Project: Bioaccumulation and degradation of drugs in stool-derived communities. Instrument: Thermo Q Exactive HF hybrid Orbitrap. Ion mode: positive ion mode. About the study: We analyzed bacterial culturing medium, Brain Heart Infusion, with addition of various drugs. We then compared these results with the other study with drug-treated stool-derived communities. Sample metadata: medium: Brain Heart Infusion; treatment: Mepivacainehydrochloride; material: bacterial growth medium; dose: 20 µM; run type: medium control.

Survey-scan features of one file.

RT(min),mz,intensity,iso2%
2.20,209.129,1.4e6,-
2.20,236.176,1.4e6,-
2.20,271.165,1.3e6,-
2.20,181.097,1.3e6,-
2.20,240.171,1.3e6,-
2.20,335.146,1.3e6,-
2.20,225.087,1.2e6,-
2.20,268.104,1.2e6,-
2.20,88.076,1.1e6,-
2.20,346.234,1.1e6,-
2.20,428.251,1.1e6,-
2.20,259.129,8.8e5,-
2.20,441.223,8.6e5,-
2.20,182.081,8.6e5,-
2.20,185.092,7.9e5,-
2.20,302.171,7.9e5,-
2.20,358.209,7.5e5,-
2.20,150.058,6.0e5,-
2.20,279.101,5.5e5,-
2.20,350.207,5.2e5,-
2.20,190.107,5.2e5,-
2.20,123.055,5.0e5,-
2.20,145.134,5.0e5,-
2.20,314.207,4.0e5,-
2.20,588.306,3.8e5,-
2.20,266.114,3.7e5,-
2.20,434.213,3.4e5,-
2.21,404.133,2.3e6,-
2.21,358.143,2.2e6,-
2.21,235.075,1.7e6,-
2.21,140.082,1.1e6,-
2.21,258.134,7.6e5,-
2.21,232.129,7.2e5,-
2.21,250.119,5.0e5,-
2.21,183.077,4.9e5,-
2.21,236.059,4.5e5,-
2.21,189.123,4.2e5,-
2.22,689.435,2.8e6,12
2.22,344.182,2.6e6,-
2.22,225.123,1.4e6,-
2.22,484.313,9.2e5,-
2.22,429.235,7.9e5,-
2.22,279.668,7.8e5,-
2.22,217.118,7.7e5,-
2.22,219.098,5.4e5,-
2.22,199.108,5.3e5,-
2.22,132.572,4.8e5,-
2.22,653.339,4.4e5,-
2.22,302.676,4.3e5,-
2.22,483.287,4.0e5,-
2.22,291.134,3.8e5,-
2.22,318.166,3.8e5,-
2.22,233.103,2.1e6,-
2.22,345.221,1.4e6,-
2.22,203.129,1.2e6,-
2.22,317.182,1.1e6,-
2.22,193.097,7.1e5,-
2.22,232.168,6.8e5,-
2.22,162.076,6.6e5,-
2.22,265.653,3.9e5,-
2.23,338.182,2.3e6,-
2.23,419.232,1.7e6,-
2.23,474.235,7.8e5,-
2.23,228.123,7.3e5,-
2.23,303.211,5.2e5,-
2.23,470.261,3.9e5,-
2.23,272.124,3.6e5,-
2.24,713.067,3.5e6,77
2.24,711.070,2.8e6,-
2.24,343.188,2.6e6,-
2.24,63.540,2.1e6,-
2.24,709.073,1.5e6,-
2.24,717.061,1.5e6,-
2.24,329.150,1.2e6,-
2.24,338.050,7.1e5,-
2.24,334.140,6.7e5,-
2.24,719.058,6.6e5,-
2.24,446.054,6.0e5,-
2.24,417.216,5.7e5,-
2.24,226.118,4.8e5,-
2.24,340.047,4.5e5,-
2.24,499.057,3.9e5,-
2.24,444.057,3.8e5,-
2.24,136.076,3.8e5,-
2.24,497.060,3.7e5,-
2.24,501.054,3.6e5,-
2.24,132.066,2.5e6,-
2.24,146.081,1.5e6,-
2.24,279.098,9.9e5,-
2.24,288.135,3.5e5,-
2.25,202.082,2.4e6,-
2.25,160.108,2.3e6,-
2.25,247.108,2.1e6,-
2.25,63.790,8.2e5,-
2.25,185.056,7.6e5,-
2.25,332.127,7.4e5,-
2.25,130.050,5.3e5,-
2.25,213.087,4.9e5,-
2.25,496.276,4.1e5,-
2.25,380.218,3.6e5,-
2.26,129.102,3.3e6,-
2.26,157.108,1.2e6,-
2.26,63.791,1.2e6,-
2.26,490.276,1.2e6,-
2.26,336.192,1.1e6,-
2.26,159.124,1.1e6,-
2.26,375.191,1.1e6,-
2.26,371.193,6.8e5,-
2.26,427.207,6.3e5,-
2.26,288.156,5.5e5,-
2.26,167.118,4.8e5,-
2.26,194.129,4.7e5,-
2.26,158.081,3.9e5,-
2.26,79.022,4.6e6,-
2.26,141.102,4.4e6,-
2.26,216.098,3.4e6,-
2.26,408.224,2.1e6,-
2.26,273.192,2.0e6,-
2.26,287.172,1.7e6,-
2.26,210.101,1.5e6,-
2.26,253.030,1.0e6,-
2.26,199.071,8.6e5,-
2.26,257.150,5.8e5,-
2.26,321.156,5.8e5,-
2.26,249.124,5.7e5,-
2.26,201.124,5.2e5,-
2.26,185.165,3.5e5,-
2.27,229.064,4.5e6,-
2.27,227.139,3.8e6,-
2.27,260.143,3.1e6,-
2.27,196.097,1.9e6,-
2.27,84.912,1.4e6,-
2.27,601.335,1.2e6,-
2.27,213.160,6.8e5,-
2.27,189.113,6.5e5,-
2.27,359.229,6.5e5,-
2.27,86.909,6.2e5,-
2.28,84.081,3.0e6,-
2.28,477.238,2.2e6,-
2.28,269.126,1.5e6,-
2.28,215.139,1.4e6,-
2.28,96.310,1.1e6,-
2.28,297.133,8.4e5,-
2.28,105.799,7.7e5,-
2.28,96.312,7.1e5,-
2.28,146.060,3.9e6,-
2.28,144.081,3.4e6,-
2.28,499.199,2.8e6,-
2.28,130.065,2.6e6,-
2.28,159.092,2.5e6,-
2.28,132.081,2.4e6,-
2.28,553.335,2.4e6,-
2.28,206.095,1.8e6,-
2.28,515.194,1.7e6,-
2.28,409.187,1.7e6,-
2.28,145.108,1.6e6,-
2.28,589.334,1.0e6,-
2.28,170.060,9.3e5,-
2.28,102.047,9.1e5,-
2.28,629.246,6.6e5,-
2.28,712.414,6.2e5,-
2.28,105.070,6.0e5,-
2.28,272.161,5.4e5,-
2.29,210.129,3.4e6,-
2.29,91.055,3.3e6,-
2.29,121.078,1.8e6,-
2.29,315.182,1.6e6,-
2.29,190.086,1.4e6,-
2.29,315.931,1.3e6,-
2.29,353.138,1.3e6,-
2.29,192.096,1.0e6,-
2.29,93.070,1.0e6,-
2.29,207.113,9.8e5,-
2.29,537.154,9.3e5,-
2.29,317.928,7.2e5,-
2.30,112.896,4.5e6,-
2.30,484.044,2.7e6,-
2.30,457.197,2.6e6,-
2.30,77.039,1.4e6,-
2.30,545.117,1.2e6,-
2.30,112.051,1.2e6,-
2.30,114.893,1.0e6,-
2.30,166.687,9.7e5,-
2.30,240.145,9.5e5,-
2.30,60.499,7.6e5,-
2.30,282.049,4.1e6,-
2.30,528.994,2.3e6,-
2.30,114.092,1.7e6,-
2.30,252.046,1.7e6,-
2.30,244.093,1.3e6,-
2.30,602.366,1.0e6,-
2.30,394.209,8.9e5,-
2.31,131.118,4.5e6,-
2.31,409.921,3.4e6,-
2.31,206.886,2.8e6,-
2.31,124.923,2.3e6,-
2.31,100.076,2.0e6,-
2.31,404.135,1.9e6,-
2.31,331.117,1.7e6,-
2.31,471.201,1.6e6,-
